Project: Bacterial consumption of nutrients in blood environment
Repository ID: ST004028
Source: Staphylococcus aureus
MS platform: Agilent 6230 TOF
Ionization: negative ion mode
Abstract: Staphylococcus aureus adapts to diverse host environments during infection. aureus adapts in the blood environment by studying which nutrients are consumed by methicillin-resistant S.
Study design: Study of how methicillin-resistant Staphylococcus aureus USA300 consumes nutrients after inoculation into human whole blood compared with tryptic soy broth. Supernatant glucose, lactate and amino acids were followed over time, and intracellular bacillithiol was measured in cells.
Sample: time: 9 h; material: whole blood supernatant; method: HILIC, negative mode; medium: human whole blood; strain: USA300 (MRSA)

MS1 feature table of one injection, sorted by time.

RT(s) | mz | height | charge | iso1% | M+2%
94 | 694.861 | 1.4e4 | - | - | -
94 | 296.983 | 1.4e4 | - | - | -
94 | 596.272 | 1.4e4 | - | - | -
94 | 220.955 | 1.3e4 | - | - | -
94 | 150.020 | 9.2e3 | - | - | -
94 | 122.975 | 9.2e3 | - | - | -
94 | 267.052 | 9.0e3 | - | - | -
94 | 814.819 | 8.7e3 | - | - | -
94 | 1021.657 | 7.9e3 | - | - | -
95 | 468.139 | 2.6e4 | - | - | -
95 | 330.809 | 2.2e4 | - | - | -
95 | 597.181 | 2.1e4 | - | - | -
95 | 328.813 | 1.9e4 | - | - | -
95 | 308.992 | 1.7e4 | - | - | -
95 | 158.949 | 1.7e4 | - | - | -
95 | 332.807 | 1.6e4 | - | - | -
95 | 182.997 | 1.5e4 | - | - | -
95 | 345.975 | 1.3e4 | - | - | -
95 | 79.957 | 8.1e3 | - | - | -
95 | 235.830 | 7.2e3 | - | - | -
96 | 488.877 | 2.5e4 | - | - | -
96 | 110.975 | 2.5e4 | - | - | -
96 | 646.790 | 2.3e4 | - | - | -
96 | 428.855 | 2.2e4 | - | - | -
96 | 268.989 | 1.9e4 | - | - | -
96 | 293.927 | 1.8e4 | - | - | -
96 | 624.805 | 1.7e4 | - | - | -
96 | 216.927 | 1.5e4 | - | - | -
96 | 848.754 | 1.4e4 | - | - | -
96 | 252.905 | 1.4e4 | - | - | -
96 | 434.862 | 1.1e4 | - | - | -
96 | 330.871 | 1.0e4 | - | - | -
96 | 864.727 | 9.1e3 | - | - | -
96 | 156.924 | 8.9e3 | - | - | -
96 | 766.754 | 8.7e3 | - | - | -
96 | 200.982 | 8.3e3 | - | - | -
96 | 676.801 | 6.2e3 | - | - | -
96 | 212.914 | 5.9e3 | - | - | -
97 | 363.118 | 3.2e4 | - | - | -
97 | 532.839 | 2.7e4 | - | - | -
97 | 423.059 | 2.5e4 | - | - | -
97 | 322.006 | 2.4e4 | - | - | -
97 | 154.926 | 2.4e4 | - | - | -
97 | 507.121 | 2.1e4 | - | - | -
97 | 327.057 | 2.1e4 | - | - | -
97 | 744.765 | 1.9e4 | - | - | -
97 | 525.162 | 1.7e4 | - | - | -
97 | 524.106 | 1.7e4 | - | - | -
97 | 486.096 | 1.5e4 | - | - | -
97 | 750.775 | 1.3e4 | - | - | -
97 | 842.738 | 1.1e4 | - | - | -
97 | 548.813 | 9.5e3 | - | - | -
97 | 392.901 | 8.8e3 | - | - | -
97 | 826.771 | 7.9e3 | - | - | -
97 | 652.799 | 7.7e3 | - | - | -
97 | 668.800 | 7.6e3 | - | - | -
98 | 256.920 | 2.6e4 | - | - | -
98 | 412.135 | 2.2e4 | - | - | -
98 | 126.988 | 1.0e4 | - | - | -
99 | 517.211 | 1.6e4 | - | - | -
99 | 1115.949 | 1.4e4 | - | - | -
99 | 272.927 | 1.3e4 | - | - | -
99 | 283.032 | 1.2e4 | - | - | -
99 | 572.990 | 1.2e4 | - | - | -
99 | 138.887 | 7.1e3 | - | - | -
100 | 769.110 | 3.1e4 | - | - | -
100 | 1056.927 | 2.5e4 | - | - | -
100 | 278.017 | 2.3e4 | - | - | -
100 | 354.047 | 1.8e4 | - | - | -
100 | 514.837 | 1.5e4 | - | - | -
100 | 508.114 | 1.5e4 | - | - | -
100 | 867.086 | 1.4e4 | - | - | -
100 | 671.135 | 1.3e4 | - | - | -
100 | 987.042 | 9.8e3 | - | - | -
100 | 212.009 | 8.7e3 | - | - | -
100 | 638.340 | 7.7e3 | - | - | -
100 | 152.002 | 6.7e3 | - | - | -
100 | 551.008 | 6.2e3 | - | - | -
101 | 249.973 | 1.6e4 | - | - | -
101 | 619.285 | 1.5e4 | - | - | -
101 | 256.064 | 1.4e4 | - | - | -
101 | 1045.990 | 1.2e4 | - | - | -
101 | 306.933 | 1.0e4 | - | - | -
101 | 1015.988 | 6.7e3 | - | - | -
101 | 389.066 | 6.4e3 | - | - | -
102 | 402.998 | 2.4e4 | - | - | -
102 | 385.023 | 1.8e4 | - | - | -
102 | 235.037 | 1.5e4 | - | - | -
102 | 839.161 | 1.1e4 | - | - | -
102 | 937.138 | 1.0e4 | - | - | -
102 | 763.362 | 9.4e3 | - | - | -
102 | 116.925 | 9.2e3 | - | - | -
102 | 500.973 | 8.9e3 | - | - | -
102 | 216.033 | 8.5e3 | - | - | -
102 | 378.913 | 7.6e3 | - | - | -
103 | 719.205 | 1.9e4 | - | - | -
103 | 597.290 | 1.5e4 | - | - | -
103 | 571.130 | 1.4e4 | - | - | -
104 | 484.099 | 2.8e4 | - | - | -
104 | 442.088 | 2.3e4 | - | - | -
104 | 381.106 | 1.5e4 | - | - | -
104 | 454.195 | 1.5e4 | - | - | -
104 | 545.130 | 1.4e4 | - | - | -
104 | 308.014 | 1.4e4 | - | - | -
104 | 494.095 | 1.2e4 | - | - | -
104 | 765.371 | 1.2e4 | - | - | -
104 | 891.387 | 1.1e4 | - | - | -
104 | 602.241 | 9.1e3 | - | - | -
105 | 348.950 | 2.3e4 | - | - | -
105 | 463.205 | 2.0e4 | - | - | -
105 | 679.967 | 1.8e4 | - | - | -
105 | 353.080 | 1.7e4 | - | - | -
105 | 306.937 | 1.7e4 | - | - | -
105 | 129.018 | 1.5e4 | - | - | -
105 | 601.054 | 1.3e4 | - | - | -
105 | 225.080 | 1.3e4 | - | - | -
105 | 290.005 | 1.2e4 | - | - | -
105 | 290.083 | 1.1e4 | - | - | -
105 | 779.387 | 9.6e3 | - | - | -
105 | 751.356 | 8.7e3 | - | - | -
105 | 435.163 | 8.6e3 | - | - | -
105 | 650.962 | 8.3e3 | - | - | -
105 | 542.236 | 7.9e3 | - | - | -
106 | 347.082 | 3.1e4 | - | - | -
106 | 190.017 | 3.0e4 | - | - | -
106 | 428.091 | 2.8e4 | - | - | -
106 | 254.973 | 2.7e4 | - | - | -
106 | 180.049 | 2.6e4 | - | - | -
106 | 317.061 | 2.2e4 | - | - | -
106 | 174.947 | 2.1e4 | - | - | -
106 | 316.892 | 1.9e4 | - | - | -
106 | 422.942 | 1.6e4 | - | - | -
106 | 368.090 | 1.6e4 | - | - | -
106 | 185.022 | 1.6e4 | - | - | -
106 | 387.070 | 1.5e4 | - | - | -
106 | 526.070 | 1.5e4 | - | - | -
106 | 396.855 | 1.4e4 | - | - | -
106 | 515.183 | 1.4e4 | - | - | -
106 | 266.986 | 1.4e4 | - | - | -
106 | 516.205 | 1.2e4 | - | - | -
106 | 212.020 | 1.2e4 | - | - | -
106 | 208.017 | 1.0e4 | - | - | -
106 | 342.978 | 1.0e4 | - | - | -
106 | 147.027 | 1.0e4 | - | - | -
106 | 502.909 | 9.8e3 | - | - | -
106 | 473.220 | 8.2e3 | - | - | -
106 | 323.161 | 7.8e3 | - | - | -
106 | 406.949 | 7.6e3 | - | - | -
107 | 495.199 | 2.5e4 | - | - | -
107 | 111.005 | 2.1e4 | - | - | -
107 | 274.918 | 2.1e4 | - | - | -
107 | 182.034 | 2.1e4 | - | - | -
107 | 466.176 | 1.9e4 | - | - | -
107 | 383.097 | 1.8e4 | - | - | -
107 | 171.004 | 1.8e4 | - | - | -
107 | 656.306 | 1.7e4 | - | - | -
107 | 378.854 | 1.7e4 | - | - | -
107 | 159.021 | 1.6e4 | - | - | -
107 | 298.886 | 1.5e4 | - | - | -
107 | 103.003 | 1.5e4 | - | - | -
107 | 499.240 | 1.4e4 | - | - | -
107 | 88.987 | 1.3e4 | - | - | -
107 | 80.916 | 1.3e4 | - | - | -
107 | 281.016 | 1.3e4 | - | - | -
107 | 130.955 | 1.2e4 | - | - | -
107 | 779.027 | 1.2e4 | - | - | -
107 | 378.907 | 1.2e4 | - | - | -
107 | 486.913 | 9.8e3 | - | - | -
107 | 215.989 | 9.7e3 | - | - | -
108 | 217.028 | 2.8e4 | - | - | -
108 | 371.986 | 2.6e4 | - | - | -
108 | 517.222 | 2.4e4 | 1 | 33 | -
108 | 237.048 | 2.3e4 | - | - | -
108 | 539.270 | 2.1e4 | - | - | -
108 | 495.296 | 1.9e4 | - | - | -
108 | 373.983 | 1.7e4 | - | - | -
108 | 610.310 | 1.7e4 | - | - | -
108 | 451.949 | 1.6e4 | - | - | -
108 | 624.326 | 1.5e4 | - | - | -
108 | 596.290 | 1.5e4 | - | - | -
108 | 485.224 | 1.5e4 | - | - | -
108 | 238.070 | 1.5e4 | - | - | -
108 | 223.038 | 1.4e4 | - | - | -
108 | 78.918 | 1.3e4 | - | - | -
108 | 406.072 | 1.2e4 | - | - | -
108 | 457.118 | 1.2e4 | - | - | -
108 | 182.999 | 1.2e4 | - | - | -
108 | 175.023 | 1.1e4 | - | - | -
108 | 504.188 | 1.1e4 | - | - | -
108 | 309.161 | 1.1e4 | - | - | -
108 | 271.025 | 1.1e4 | - | - | -
108 | 353.206 | 1.1e4 | - | - | -
108 | 455.116 | 1.0e4 | - | - | -
108 | 267.061 | 1.0e4 | - | - | -
108 | 295.123 | 9.6e3 | - | - | -
108 | 531.233 | 9.5e3 | - | - | -
108 | 389.073 | 9.2e3 | - | - | -
108 | 189.011 | 7.9e3 | - | - | -
108 | 171.059 | 7.8e3 | - | - | -
109 | 187.010 | 3.2e4 | - | - | -
